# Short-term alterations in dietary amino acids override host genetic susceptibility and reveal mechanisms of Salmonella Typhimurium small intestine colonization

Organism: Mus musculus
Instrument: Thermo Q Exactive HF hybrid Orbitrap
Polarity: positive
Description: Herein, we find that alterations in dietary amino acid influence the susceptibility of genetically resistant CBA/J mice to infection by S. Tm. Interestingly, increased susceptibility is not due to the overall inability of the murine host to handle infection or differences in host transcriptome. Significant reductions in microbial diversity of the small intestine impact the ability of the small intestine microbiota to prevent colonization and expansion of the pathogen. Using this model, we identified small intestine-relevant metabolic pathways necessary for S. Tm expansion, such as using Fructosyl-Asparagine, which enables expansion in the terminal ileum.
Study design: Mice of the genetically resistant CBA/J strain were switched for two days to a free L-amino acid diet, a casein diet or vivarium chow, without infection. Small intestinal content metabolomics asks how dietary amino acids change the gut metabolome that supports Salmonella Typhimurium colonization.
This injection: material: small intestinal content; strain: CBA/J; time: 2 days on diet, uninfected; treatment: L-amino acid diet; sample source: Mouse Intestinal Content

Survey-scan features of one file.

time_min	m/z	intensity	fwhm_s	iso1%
8.21	521.3082	7.3e5	6	27
8.21	585.3717	3.9e6	5	26
8.21	876.0243	2.5e6	6	99
8.21	290.1345	6.6e5	5	-
8.22	293.1894	2.1e6	5	31
8.23	527.8163	1.5e6	5	58
8.23	473.3081	1.3e6	6	22
8.23	923.0180	8.4e5	5	98
8.23	334.1606	5.8e5	6	-
8.24	692.3723	2.0e6	6	33
8.24	390.2133	1.3e6	5	25
8.25	509.2721	2.8e6	5	24
8.25	642.3509	2.2e6	5	67
8.25	744.3649	7.2e5	4	69
8.25	346.6898	6.9e5	6	-
8.25	255.1398	6.8e5	5	33
8.25	345.1767	6.2e5	7	-
8.25	502.2982	5.3e5	6	-
8.26	643.3540	6.3e5	4	-
8.26	351.2025	8.6e5	5	-
8.28	274.2124	4.2e6	5	-
8.28	862.4664	6.6e5	5	46
8.28	403.2298	6.1e5	5	-
8.28	460.3127	9.0e5	8	26
8.28	349.1716	6.2e5	5	20
8.28	474.3034	5.9e5	11	23
8.29	310.0953	1.8e6	5	13
8.29	275.2158	6.3e5	5	-
8.29	690.3816	6.1e5	6	69
8.29	663.8632	2.2e6	4	64
8.29	664.3333	1.2e6	5	34
8.29	334.6626	7.8e5	4	37
8.29	668.3182	7.2e5	5	-
8.29	499.3237	5.4e5	6	-
8.30	425.7663	6.6e5	6	-
8.30	162.0761	1.7e6	25	-
8.30	377.2215	8.3e5	5	18
8.30	198.0526	6.1e5	5	-
8.31	488.3078	1.4e6	5	28
8.31	430.3023	6.1e5	5	-
